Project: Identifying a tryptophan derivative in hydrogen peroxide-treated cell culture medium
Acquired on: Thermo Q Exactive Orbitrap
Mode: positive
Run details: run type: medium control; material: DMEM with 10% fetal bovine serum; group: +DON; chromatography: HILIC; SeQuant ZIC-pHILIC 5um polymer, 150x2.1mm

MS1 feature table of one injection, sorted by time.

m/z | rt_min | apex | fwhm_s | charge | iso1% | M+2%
556.396 | 3.12 | 1.7e5 | 15 | - | - | -
169.086 | 3.12 | 1.6e5 | 16 | - | - | -
181.122 | 3.12 | 1.4e5 | 24 | - | - | -
186.148 | 3.12 | 1.4e5 | 16 | - | - | -
628.381 | 3.12 | 1.4e5 | 17 | - | - | -
325.221 | 3.12 | 1.4e5 | 9 | - | - | -
206.117 | 3.12 | 1.3e5 | 12 | - | - | -
560.326 | 3.12 | 1.1e5 | 10 | - | - | -
169.122 | 3.12 | 1.1e5 | 20 | - | - | -
307.174 | 3.12 | 1.1e5 | 10 | - | - | -
230.211 | 3.12 | 1.1e5 | 7 | - | - | -
393.259 | 3.12 | 9.5e4 | 10 | - | - | -
223.133 | 3.12 | 9.2e4 | 23 | - | - | -
199.169 | 3.12 | 8.3e4 | 16 | - | - | -
332.084 | 3.12 | 8.2e4 | 9 | - | - | -
286.089 | 3.12 | 7.6e4 | 7 | - | - | -
254.159 | 3.15 | 2.6e5 | 12 | - | - | -
260.185 | 3.15 | 2.0e5 | 17 | - | - | -
324.201 | 3.15 | 1.9e5 | 10 | - | - | -
482.323 | 3.15 | 1.9e5 | 21 | - | - | -
285.093 | 3.15 | 1.9e5 | 17 | - | - | -
278.159 | 3.15 | 1.7e5 | 10 | - | - | -
225.136 | 3.15 | 1.7e5 | 5 | - | - | -
518.319 | 3.15 | 1.7e5 | 16 | - | - | -
169.133 | 3.15 | 1.6e5 | 9 | - | - | -
237.133 | 3.15 | 1.6e5 | 10 | - | - | -
246.169 | 3.15 | 1.5e5 | 15 | - | - | -
290.159 | 3.15 | 1.5e5 | 12 | - | - | -
213.328 | 3.15 | 1.4e5 | 8 | - | - | -
276.180 | 3.15 | 1.3e5 | 15 | - | - | -
357.955 | 3.15 | 1.2e5 | 15 | - | - | -
297.216 | 3.15 | 7.6e4 | 10 | - | - | -
224.019 | 3.18 | 4.3e5 | 12 | - | - | -
336.119 | 3.18 | 4.0e5 | 16 | - | - | -
171.109 | 3.18 | 3.9e5 | 8 | - | - | -
520.331 | 3.18 | 3.9e5 | 12 | 1 | 32 | -
425.311 | 3.18 | 3.3e5 | 8 | - | - | -
360.060 | 3.18 | 3.1e5 | 12 | - | - | -
257.106 | 3.18 | 3.0e5 | 13 | - | - | -
234.148 | 3.18 | 3.0e5 | 13 | - | - | -
214.157 | 3.18 | 3.0e5 | 12 | - | - | -
253.979 | 3.18 | 2.6e5 | 37 | - | - | -
204.138 | 3.18 | 2.5e5 | 15 | - | - | -
97.065 | 3.18 | 2.1e5 | 39 | - | - | -
395.337 | 3.18 | 1.9e5 | 9 | - | - | -
229.143 | 3.18 | 1.7e5 | 18 | - | - | -
144.102 | 3.18 | 1.3e5 | 10 | - | - | -
237.169 | 3.18 | 1.2e5 | 9 | - | - | -
204.102 | 3.18 | 1.1e5 | 23 | - | - | -
342.247 | 3.18 | 1.1e5 | 7 | - | - | -
289.247 | 3.18 | 1.1e5 | 8 | - | - | -
137.096 | 3.18 | 9.2e4 | 25 | - | - | -
272.148 | 3.18 | 8.1e4 | 14 | - | - | -
218.117 | 3.18 | 7.8e4 | 11 | - | - | -
124.112 | 3.18 | 7.7e4 | 6 | - | - | -
290.268 | 3.18 | 7.6e4 | 12 | - | - | -
255.007 | 3.18 | 7.2e4 | 10 | - | - | -
266.172 | 3.21 | 4.9e5 | 9 | - | - | -
172.133 | 3.21 | 4.7e5 | 20 | - | - | -
130.032 | 3.21 | 4.3e5 | 17 | - | - | -
340.232 | 3.21 | 4.0e5 | 11 | - | - | -
330.948 | 3.21 | 3.7e5 | 37 | - | - | -
230.247 | 3.21 | 3.4e5 | 15 | - | - | -
220.144 | 3.21 | 2.9e5 | 12 | - | - | -
192.102 | 3.21 | 2.8e5 | 11 | - | - | -
295.056 | 3.21 | 2.7e5 | 11 | - | - | -
180.174 | 3.21 | 2.6e5 | 10 | - | - | -
208.169 | 3.21 | 2.4e5 | 10 | - | - | -
200.085 | 3.21 | 2.0e5 | 8 | - | - | -
237.014 | 3.21 | 1.9e5 | 11 | - | - | -
227.164 | 3.21 | 1.8e5 | 16 | - | - | -
172.146 | 3.21 | 1.8e5 | 6 | - | - | -
181.158 | 3.21 | 1.7e5 | 12 | - | - | -
163.148 | 3.21 | 1.7e5 | 10 | - | - | -
332.946 | 3.21 | 1.6e5 | 31 | - | - | -
158.074 | 3.21 | 1.5e5 | 8 | - | - | -
218.081 | 3.21 | 1.5e5 | 9 | - | - | -
115.087 | 3.21 | 1.5e5 | 13 | - | - | -
204.123 | 3.21 | 1.4e5 | 8 | - | - | -
468.307 | 3.21 | 1.4e5 | 15 | - | - | -
237.123 | 3.21 | 1.4e5 | 9 | - | - | -
89.071 | 3.21 | 1.3e5 | 10 | - | - | -
241.143 | 3.21 | 1.3e5 | 27 | - | - | -
234.113 | 3.21 | 1.3e5 | 18 | - | - | -
281.195 | 3.21 | 1.3e5 | 8 | - | - | -
245.174 | 3.21 | 1.2e5 | 6 | - | - | -
202.100 | 3.21 | 1.0e5 | 6 | - | - | -
123.117 | 3.21 | 1.0e5 | 32 | - | - | -
302.304 | 3.21 | 9.1e4 | 16 | - | - | -
193.122 | 3.21 | 9.0e4 | 25 | - | - | -
516.301 | 3.21 | 7.3e4 | 6 | - | - | -
207.137 | 3.21 | 6.8e4 | 11 | - | - | -
171.189 | 3.24 | 3.2e5 | 13 | - | - | -
203.084 | 3.24 | 2.5e5 | 9 | - | - | -
323.205 | 3.24 | 2.5e5 | 11 | - | - | -
277.127 | 3.24 | 2.0e5 | 11 | - | - | -
171.107 | 3.24 | 1.8e5 | 12 | - | - | -
280.175 | 3.24 | 1.8e5 | 18 | - | - | -
176.070 | 3.24 | 1.8e5 | 10 | - | - | -
157.097 | 3.24 | 1.6e5 | 18 | - | - | -
